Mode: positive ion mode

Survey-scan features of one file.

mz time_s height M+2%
732.324 682 9.1e0 -
452.244 682 4.2e1 -
632.190 682 2.8e1 -
634.188 682 1.5e1 -
701.385 682 1.3e1 -
480.301 683 5.7e1 -
574.260 683 1.2e1 -
560.178 683 1.5e1 -
410.198 683 1.1e1 -
287.628 684 2.4e1 -
470.237 684 1.7e1 -
111.520 685 2.9e1 -
619.251 685 2.8e1 -
637.209 685 2.2e1 -
130.971 686 1.9e1 -
392.190 686 1.5e1 -
558.195 686 1.4e1 -
570.222 686 1.3e1 -
507.276 687 4.0e1 -
141.961 687 3.7e1 -
112.519 687 1.9e1 -
610.244 687 1.4e1 -
1075.486 687 9.4e0 -
580.283 687 5.1e1 -
488.253 687 2.8e1 -
169.975 687 1.2e1 -
452.239 688 4.9e1 -
568.235 688 4.6e1 -
635.203 688 4.5e1 -
184.987 688 3.1e1 -
154.996 688 1.8e1 -
1056.564 688 1.2e1 -
1051.601 688 3.1e1 -
471.236 688 2.7e1 -
410.190 688 1.1e1 -
633.205 689 4.8e1 -
547.366 689 2.6e1 -
544.267 689 2.3e1 -
158.003 689 1.6e1 -
596.327 689 1.5e1 -
407.183 689 1.4e1 -
336.267 689 4.6e1 -
139.988 689 3.8e1 -
243.211 689 3.0e1 -
334.242 689 1.5e1 -
156.989 689 1.0e1 -
140.989 689 9.6e0 -
534.333 690 1.7e1 -
543.782 690 1.4e1 -
992.607 691 2.4e1 -
571.252 692 2.6e1 -
515.321 692 2.2e1 -
461.280 692 1.3e1 -
489.155 692 1.1e1 -
544.765 693 1.3e1 -
578.233 693 1.2e1 -
569.232 693 3.4e1 -
143.956 693 1.7e1 -
558.162 693 1.5e1 -
158.007 693 1.4e1 -
560.175 694 1.5e1 -
336.263 694 4.9e1 -
488.241 694 3.7e1 -
111.522 694 2.3e1 -
500.276 694 1.1e1 -
111.519 695 2.8e1 -
993.607 695 1.5e1 -
540.264 695 1.2e1 -
533.351 695 2.3e1 -
334.248 695 2.0e1 -
637.189 695 1.1e1 -
184.985 696 2.5e1 -
130.971 696 1.9e1 -
111.979 696 1.5e1 -
130.009 696 1.0e1 -
460.285 696 2.8e1 -
529.260 696 2.2e1 -
561.180 697 1.8e1 -
186.963 697 3.3e1 -
610.237 697 1.9e1 -
156.990 697 1.6e1 -
140.964 697 1.1e1 -
412.210 698 2.6e1 -
288.637 698 1.5e1 -
576.260 698 1.1e1 -
261.224 699 6.0e1 -
505.256 699 2.5e1 -
287.631 699 2.1e1 -
598.320 699 1.2e1 -
527.247 699 2.1e1 -
309.211 699 1.9e1 -
182.968 700 2.9e1 -
117.960 700 1.2e1 -
584.418 700 1.0e1 -
546.363 700 5.5e1 -
597.308 700 3.5e1 -
544.780 700 1.4e1 -
333.246 701 5.3e1 -
452.243 701 3.2e1 -
130.967 702 1.8e1 -
581.263 702 1.1e1 -
144.985 702 1.0e1 -
489.259 702 4.4e1 -
542.298 702 2.8e1 -
115.964 702 2.6e1 -
355.276 702 1.7e1 -
570.234 702 1.5e1 -
165.986 702 1.2e1 -
155.977 702 1.1e1 -
113.964 703 4.6e1 -
111.522 703 2.8e1 -
515.325 703 2.1e1 -
287.122 703 1.2e1 -
533.342 703 2.2e1 -
145.955 703 1.1e1 -
633.193 703 1.1e1 -
490.256 704 1.5e1 -
583.416 704 1.4e1 -
406.182 704 1.2e1 -
113.016 706 2.0e1 -
489.263 706 3.7e1 -
141.963 707 4.4e1 -
573.247 707 1.1e1 -
138.977 709 1.2e1 -
110.521 709 9.1e0 -
140.991 710 2.4e1 -
137.967 710 1.1e1 -
507.280 711 2.3e1 -
141.988 712 2.2e1 -
338.279 712 1.7e1 -
529.402 712 1.4e1 -
241.885 712 1.6e1 -
1103.299 712 1.2e1 -
110.019 714 3.5e1 -
291.253 715 2.8e1 -
130.967 715 2.1e1 -
507.270 715 2.0e1 -
528.409 715 3.5e1 -
520.345 715 1.4e1 -
379.304 716 5.0e1 -
139.990 716 4.9e1 -
115.966 716 2.5e1 -
112.518 716 1.7e1 -
380.330 717 6.0e1 -
489.258 717 4.3e1 -
485.402 717 1.3e1 -
352.311 717 1.6e1 -
367.320 717 1.2e1 -
424.358 718 3.6e1 -
184.990 719 3.2e1 -
143.963 719 3.0e1 -
597.305 719 1.5e1 -
112.516 719 1.5e1 -
100.013 719 1.4e1 -
141.965 719 5.4e1 -
423.331 719 3.6e1 -
165.991 719 2.0e1 -
158.005 719 1.6e1 -
397.339 719 1.2e1 -
490.265 719 1.1e1 -
111.521 720 3.3e1 -
402.294 720 2.0e1 -
484.385 720 5.7e1 -
371.280 720 2.0e1 -
243.891 720 1.4e1 -
459.325 721 1.5e1 -
599.422 721 1.1e1 -
396.330 722 4.7e1 -
579.289 722 4.3e1 -
156.983 722 1.3e1 -
111.981 722 9.6e0 -
113.965 722 4.9e1 -
186.964 722 3.3e1 -
336.290 723 5.4e1 -
113.016 723 2.1e1 -
112.518 723 2.0e1 -
223.992 723 1.8e1 -
597.291 723 1.5e1 -
411.359 723 1.2e1 -
101.071 724 1.1e1 -
424.361 724 5.0e1 -
158.966 725 5.3e1 -
528.412 725 4.2e1 -
184.991 725 2.9e1 -
358.260 725 1.9e1 -
117.961 725 1.5e1 -
165.986 725 1.4e1 -
572.447 726 2.5e1 -
480.305 726 2.4e1 -
125.969 726 1.1e1 -
415.304 726 3.8e1 -
186.971 726 3.8e1 -
533.368 726 1.8e1 -
456.292 726 1.4e1 -
145.951 726 1.1e1 -
349.300 727 2.3e1 -
113.019 727 1.9e1 -
580.300 727 1.7e1 -
140.961 727 1.4e1 -
577.409 727 1.1e1 -
277.187 727 3.0e1 -
158.004 727 1.1e1 -
371.277 728 3.0e1 -
291.252 728 3.2e1 -
393.323 728 2.2e1 -
130.966 728 1.7e1 -
446.320 728 1.7e1 -
397.330 728 1.6e1 -
595.242 728 1.4e1 -
141.957 729 4.1e1 -
381.344 729 2.2e1 -
223.990 729 2.1e1 -
425.381 729 1.6e1 -
481.314 729 1.0e1 -
410.347 730 6.0e1 -
468.385 730 3.5e1 -
140.997 730 2.8e1 -
532.389 730 1.1e1 -
484.381 730 6.0e1 -
396.329 730 5.6e1 -
423.329 730 4.1e1 -
184.986 730 3.7e1 -
441.358 730 1.7e1 -
142.987 730 1.5e1 -
349.293 731 3.5e1 -
137.963 731 1.5e1 -
445.315 732 5.3e1 -
291.257 732 3.1e1 -
277.177 732 2.7e1 -
337.281 732 2.1e1 -
111.985 732 1.3e1 -
100.010 732 1.3e1 -
153.974 732 1.0e1 -
424.359 732 6.1e1 -
433.239 732 1.4e1 -
139.990 733 5.3e1 -
415.295 733 4.1e1 -
597.303 733 2.2e1 -
436.284 733 3.3e1 -
110.020 734 3.5e1 -
154.975 734 2.1e1 -
101.071 734 1.1e1 -
184.990 735 3.6e1 -
158.001 735 2.0e1 -
598.288 735 2.0e1 -
111.521 736 3.5e1 -
182.966 736 3.3e1 -
130.008 736 1.3e1 -
125.966 736 9.1e0 -
158.010 737 1.8e1 -
393.320 737 1.6e1 -
240.100 737 1.2e1 -
184.985 737 3.9e1 -
113.015 737 2.7e1 -
415.300 738 3.0e1 -
597.312 738 2.0e1 -
100.011 738 1.5e1 -
163.991 738 1.4e1 -
142.991 738 1.3e1 -
154.981 738 3.3e1 -
579.300 739 5.0e1 -
130.968 739 1.8e1 -
137.966 739 1.4e1 -
145.952 739 1.3e1 -
433.215 739 1.2e1 -
141.961 739 5.0e1 -
158.967 739 4.8e1 -
335.262 740 5.0e1 -
241.886 740 2.4e1 -
349.303 740 1.8e1 -
394.363 741 1.3e1 -
111.519 741 3.5e1 -
141.963 742 5.9e1 -
128.952 742 2.0e1 -
140.959 742 1.3e1 -
480.310 742 5.0e1 -
223.995 742 2.2e1 -
182.970 743 4.0e1 -
113.013 743 2.3e1 -
178.997 743 9.3e0 -
156.992 743 1.5e1 -
394.338 743 9.6e0 -
115.967 744 2.7e1 -
126.974 744 9.3e0 -
140.993 744 2.4e1 -
154.998 744 1.3e1 -
110.522 745 9.1e0 -
144.987 745 1.3e1 -
110.019 746 4.1e1 -
141.985 746 2.9e1 -
169.979 746 1.3e1 -
125.967 746 9.1e0 -
143.963 746 3.9e1 -
145.958 747 1.9e1 -
158.008 747 1.3e1 -
165.986 748 1.9e1 -
394.353 748 9.1e0 -
111.522 748 3.4e1 -
130.969 748 2.0e1 -
371.286 748 1.9e1 -
355.288 748 1.2e1 -
113.967 749 4.9e1 -
284.919 749 1.1e1 -
600.456 750 1.7e1 -
117.958 750 1.5e1 -
138.980 750 1.2e1 -
433.247 750 1.6e1 -
100.015 750 1.6e1 -
130.009 750 1.0e1 -
184.987 751 4.1e1 -
101.074 751 1.3e1 -
704.390 751 9.1e0 -
112.519 752 2.4e1 -
241.888 753 2.2e1 -
561.379 753 1.1e1 -
142.998 754 1.3e1 -
101.505 755 9.6e0 -
130.970 756 1.4e1 -
140.997 756 2.9e1 -
142.992 756 1.7e1 -
429.324 756 1.6e1 -
128.953 757 1.8e1 -
556.435 757 1.6e1 -
355.275 757 1.0e1 -
182.965 758 3.8e1 -
140.952 758 1.2e1 -
101.509 759 1.0e1 -
451.366 759 2.2e1 -
112.963 759 1.3e1 -
468.391 760 2.7e1 -
223.993 760 2.1e1 -
158.007 761 1.7e1 -
110.521 761 1.3e1 -
153.967 761 9.9e0 -
580.330 761 1.0e1 -
186.973 762 4.2e1 -
145.956 762 1.9e1 -
138.982 763 1.1e1 -
143.965 763 3.9e1 -
517.380 763 2.0e1 -
495.392 763 1.1e1 -
491.278 764 2.1e1 -
182.969 764 4.0e1 -
241.889 765 3.0e1 -
338.283 765 2.8e1 -
112.973 765 1.1e1 -
473.347 766 3.7e1 -
407.348 766 2.2e1 -
143.961 767 4.1e1 -
588.357 767 2.0e1 -
101.073 767 1.8e1 -
140.960 767 1.3e1 -
313.907 767 1.0e1 -
115.966 767 3.4e1 -
468.385 768 2.9e1 -
363.308 768 1.9e1 -
438.381 768 1.5e1 -
469.398 768 1.2e1 -
110.520 768 9.1e0 -
145.954 769 1.4e1 -
394.356 769 1.2e1 -
140.996 769 3.4e1 -
407.338 769 2.3e1 -
509.282 770 2.6e1 -
137.967 770 1.7e1 -
100.014 770 1.5e1 -
385.289 771 2.9e1 -
335.265 771 2.3e1 -
512.410 771 1.3e1 -
589.386 771 1.2e1 -
143.966 772 4.4e1 -
165.988 772 2.4e1 -
245.879 772 1.4e1 -
313.912 772 1.3e1 -
158.963 773 4.4e1 -
111.523 773 3.9e1 -
429.317 773 4.3e1 -
284.913 773 1.1e1 -
451.365 773 1.1e1 -
141.986 774 3.9e1 -
125.968 774 1.6e1 -
112.517 775 2.7e1 -
113.016 775 3.2e1 -
546.321 775 2.8e1 -
196.003 775 1.0e1 -
130.970 776 1.5e1 -
142.991 776 1.4e1 -
380.335 776 1.0e1 -
256.912 776 1.0e1 -
140.995 777 3.2e1 -
112.521 777 2.3e1 -
363.318 777 2.2e1 -
101.013 778 1.2e1 -
385.296 778 3.3e1 -
531.262 778 2.7e1 -
140.999 779 2.8e1 -
125.972 779 1.3e1 -
140.949 779 1.0e1 -
124.958 780 9.6e0 -
408.364 780 1.7e1 -
